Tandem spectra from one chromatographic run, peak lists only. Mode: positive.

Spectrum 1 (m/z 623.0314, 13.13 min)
623.0303 (100), 558.0160 (25), 540.0071 (67), 477.9900 (31), 475.9929 (27), 455.9876 (24), 415.9746 (17), 413.9759 (21), 393.9693 (30), 373.9631 (11), 353.9540 (10), 351.9607 (17), 331.9532 (24), 289.9446 (18), 125.9907 (10)

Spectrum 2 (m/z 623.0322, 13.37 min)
623.0304 (100), 558.0209 (22), 540.0063 (67), 477.9905 (35), 475.9933 (31), 455.9897 (18), 415.9718 (13), 413.9779 (18), 393.9716 (33), 351.9619 (14), 331.9549 (23), 311.9470 (10), 291.9398 (8), 125.9907 (17)

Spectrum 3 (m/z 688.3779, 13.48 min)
688.3777 (100), 686.4523 (7), 133.0844 (5), 105.0693 (9)

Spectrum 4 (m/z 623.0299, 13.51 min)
623.0331 (100), 621.4088 (13), 558.0168 (13), 540.0062 (49), 477.9910 (20), 393.9717 (9), 105.0697 (31)

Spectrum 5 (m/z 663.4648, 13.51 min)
663.4648 (100), 105.0695 (4)

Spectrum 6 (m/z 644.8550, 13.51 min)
644.8547 (100), 642.9258 (11), 642.4225 (12), 105.0694 (15)

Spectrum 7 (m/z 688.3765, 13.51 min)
688.3783 (100), 105.0704 (5)

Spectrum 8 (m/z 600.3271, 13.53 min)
600.3254 (100), 598.3961 (6), 105.0692 (22)

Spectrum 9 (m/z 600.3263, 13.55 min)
600.3251 (100), 598.3956 (6), 133.0855 (3), 105.0695 (28), 89.0586 (3)

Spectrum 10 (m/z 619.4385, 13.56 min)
619.4382 (100), 558.0179 (4), 540.0057 (8), 477.9879 (6), 455.9879 (3), 393.9697 (4), 302.1450 (5), 301.1407 (23), 105.0694 (8)

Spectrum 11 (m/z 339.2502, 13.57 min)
339.2505 (100), 337.3152 (17), 281.2518 (5), 225.1908 (5)

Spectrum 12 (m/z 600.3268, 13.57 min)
600.3259 (100), 598.3970 (6), 105.0695 (18)

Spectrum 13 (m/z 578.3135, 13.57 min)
578.3127 (100), 576.4170 (23), 302.1458 (4), 301.1415 (25), 106.0733 (3), 105.0695 (32)

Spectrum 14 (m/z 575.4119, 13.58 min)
575.4117 (100), 301.1422 (3), 105.0695 (14)

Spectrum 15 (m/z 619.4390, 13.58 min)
619.4377 (100), 558.0136 (2), 540.0049 (6), 477.9908 (3), 393.9696 (5), 339.2496 (3), 302.1449 (6), 301.1407 (22), 105.0691 (7)

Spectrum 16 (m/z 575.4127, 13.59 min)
575.4119 (100), 301.1411 (3), 105.0693 (13)

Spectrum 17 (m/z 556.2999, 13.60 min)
556.2983 (100), 105.0690 (34), 89.0592 (4)

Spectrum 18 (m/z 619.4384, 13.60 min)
619.4380 (100), 540.0071 (6), 477.9882 (3), 475.9929 (3), 393.9701 (3), 339.2498 (2), 302.1443 (3), 301.1410 (16), 105.0696 (5)

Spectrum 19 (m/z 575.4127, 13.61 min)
575.4114 (100), 301.1402 (3), 105.0690 (15)

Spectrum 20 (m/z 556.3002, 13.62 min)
556.2992 (100), 133.0853 (4), 106.0733 (6), 105.0696 (44), 89.0588 (5)

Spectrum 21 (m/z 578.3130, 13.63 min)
578.3126 (100), 576.4158 (30), 301.1412 (18), 287.1463 (3), 199.0935 (2), 105.0694 (20)

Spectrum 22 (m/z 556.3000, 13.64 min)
556.2996 (100), 133.0865 (4), 106.0730 (3), 105.0692 (34), 89.0597 (4)

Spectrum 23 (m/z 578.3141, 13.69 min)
578.3124 (100), 576.4158 (25), 301.1412 (12), 105.0694 (13)

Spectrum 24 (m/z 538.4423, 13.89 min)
538.4435 (100), 492.4471 (5), 491.4425 (16), 473.4322 (7), 418.3725 (12), 417.3705 (49), 378.3426 (14), 377.3391 (73), 352.3265 (13), 351.3236 (44), 83.0847 (6)

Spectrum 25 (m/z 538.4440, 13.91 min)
538.4432 (100), 492.4467 (6), 491.4427 (19), 473.4320 (7), 418.3744 (13), 417.3715 (49), 378.3434 (15), 377.3387 (72), 352.3275 (9), 351.3237 (53), 295.2607 (3), 83.0845 (4)

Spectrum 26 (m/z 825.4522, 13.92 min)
825.4533 (100), 287.1483 (2), 199.0938 (2)

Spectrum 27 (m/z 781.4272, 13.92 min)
781.4277 (100), 243.1188 (4)

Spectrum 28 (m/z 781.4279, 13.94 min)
781.4274 (100), 199.0940 (3)

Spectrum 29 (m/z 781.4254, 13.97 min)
781.4271 (100), 331.1741 (2), 243.1216 (2), 199.0935 (3)

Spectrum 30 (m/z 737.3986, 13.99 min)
737.4014 (100), 199.0954 (8), 171.0623 (5)

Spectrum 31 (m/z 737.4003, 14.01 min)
737.4011 (100), 287.1480 (4), 215.0897 (5), 199.0942 (9), 186.0866 (3), 171.0616 (7), 127.0368 (4)

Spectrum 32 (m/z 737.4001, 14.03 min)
737.4008 (100), 287.1446 (4), 215.0891 (3), 199.0948 (7), 186.0861 (3), 171.0625 (4), 156.0765 (3), 155.0676 (3), 127.0363 (4)

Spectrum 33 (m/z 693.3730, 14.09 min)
693.3748 (100), 243.1212 (5), 171.0618 (7), 155.0688 (14), 142.0594 (5), 127.0364 (8), 111.0413 (5)

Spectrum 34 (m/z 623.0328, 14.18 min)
623.0323 (100), 558.0157 (24), 541.0133 (15), 540.0064 (69), 477.9878 (42), 475.9963 (30), 455.9879 (26), 415.9724 (15), 413.9781 (22), 393.9702 (37), 351.9613 (13), 331.9545 (11), 291.9384 (12), 290.9266 (11), 289.9431 (12), 125.9925 (16)

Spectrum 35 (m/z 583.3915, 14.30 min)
583.3907 (100), 301.1420 (4)

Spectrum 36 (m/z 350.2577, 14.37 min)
350.2579 (100), 331.2147 (15), 295.1927 (17), 231.1431 (35), 149.0103 (15), 131.0017 (43), 121.0327 (17), 112.0281 (71)

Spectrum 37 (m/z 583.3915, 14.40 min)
583.3912 (100), 256.2629 (5)

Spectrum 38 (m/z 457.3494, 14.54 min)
457.3504 (100), 455.3622 (11), 439.3415 (8), 438.3373 (14), 382.3439 (5), 378.3182 (5), 182.0959 (5), 168.0816 (6), 146.0592 (3), 144.0799 (13)

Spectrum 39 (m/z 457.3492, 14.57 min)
457.3507 (100), 455.3631 (10), 439.3419 (7), 438.3392 (12), 383.3512 (3), 382.3455 (5), 168.0809 (7), 144.0803 (11)

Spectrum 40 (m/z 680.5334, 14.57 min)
516.3993 (3), 515.8980 (7), 515.3955 (12), 354.2699 (21), 353.2662 (100), 351.2607 (2), 350.7600 (9), 350.2579 (22), 231.1429 (4)

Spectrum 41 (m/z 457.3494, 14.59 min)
457.3500 (100), 455.3649 (7), 439.3390 (5), 438.3359 (10), 382.3498 (4), 168.0805 (5), 144.0820 (7), 130.0645 (4)

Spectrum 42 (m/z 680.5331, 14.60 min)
515.8980 (7), 515.3959 (11), 354.2702 (22), 353.2667 (100), 351.2623 (3), 350.7599 (8), 350.2585 (20), 231.1433 (4)

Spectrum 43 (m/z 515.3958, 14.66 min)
515.3943 (45), 405.2509 (5), 387.2419 (17), 351.2623 (9), 350.7583 (41), 350.2574 (100), 331.2169 (13), 313.2057 (15), 295.1954 (16), 231.1432 (42), 223.0488 (26), 131.0016 (16), 121.0333 (8), 112.0273 (36), 109.1003 (5), 85.1005 (7)

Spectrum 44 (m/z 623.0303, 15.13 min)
623.0310 (100), 558.0167 (32), 540.0057 (87), 477.9902 (45), 475.9951 (30), 455.9880 (30), 415.9732 (23), 413.9781 (25), 393.9716 (46), 351.9591 (16), 331.9539 (30), 289.9424 (25), 287.9477 (13), 269.9364 (13), 125.9911 (20)

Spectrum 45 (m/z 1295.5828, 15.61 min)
1295.5835 (57), 978.9396 (4), 978.4377 (10), 977.9359 (18), 977.4340 (14), 661.2933 (6), 660.2897 (34), 659.7876 (3), 659.2859 (100)

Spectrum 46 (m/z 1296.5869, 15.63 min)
1296.5858 (47), 978.9381 (4), 978.4371 (9), 977.9341 (16), 977.4332 (15), 661.2928 (7), 660.2900 (34), 659.7867 (3), 659.2866 (100)

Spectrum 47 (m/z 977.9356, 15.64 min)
977.9351 (83), 975.4259 (2), 974.9260 (5), 974.4242 (2), 661.2919 (7), 660.2892 (37), 659.2862 (100)

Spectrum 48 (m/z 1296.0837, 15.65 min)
1296.0828 (35), 1293.5786 (2), 1293.0840 (2), 978.9408 (4), 978.4371 (10), 977.9351 (17), 977.4346 (18), 661.2945 (7), 660.2914 (34), 659.7873 (2), 659.2872 (100)

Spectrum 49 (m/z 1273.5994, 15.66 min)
1273.6014 (53), 639.3118 (6), 638.3093 (33), 637.3051 (100), 582.2458 (4), 581.2436 (15)

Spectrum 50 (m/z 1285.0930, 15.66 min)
1285.0947 (22), 1275.6039 (14), 1274.6038 (33), 1273.6016 (52), 967.9506 (5), 967.4446 (9), 966.9423 (15), 966.4420 (13), 661.2914 (6), 660.2902 (28), 659.2864 (86), 639.3121 (8), 638.3085 (35), 637.3048 (100), 581.2413 (11)

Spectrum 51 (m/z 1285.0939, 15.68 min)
1285.0907 (22), 1276.6124 (5), 1275.6021 (13), 1274.6003 (33), 1273.6017 (46), 967.4424 (8), 966.9457 (15), 966.4422 (12), 661.2946 (6), 660.2903 (27), 659.2861 (80), 639.3101 (7), 638.3085 (32), 637.3055 (100), 582.2444 (3), 581.2423 (11)

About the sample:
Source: Burkholderia cenocepacia
Mass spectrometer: impact II
This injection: method: positive mode, impact II; strain: J2315; medium: synthetic CF sputum medium (SCFM2); genotype: wild type
Title: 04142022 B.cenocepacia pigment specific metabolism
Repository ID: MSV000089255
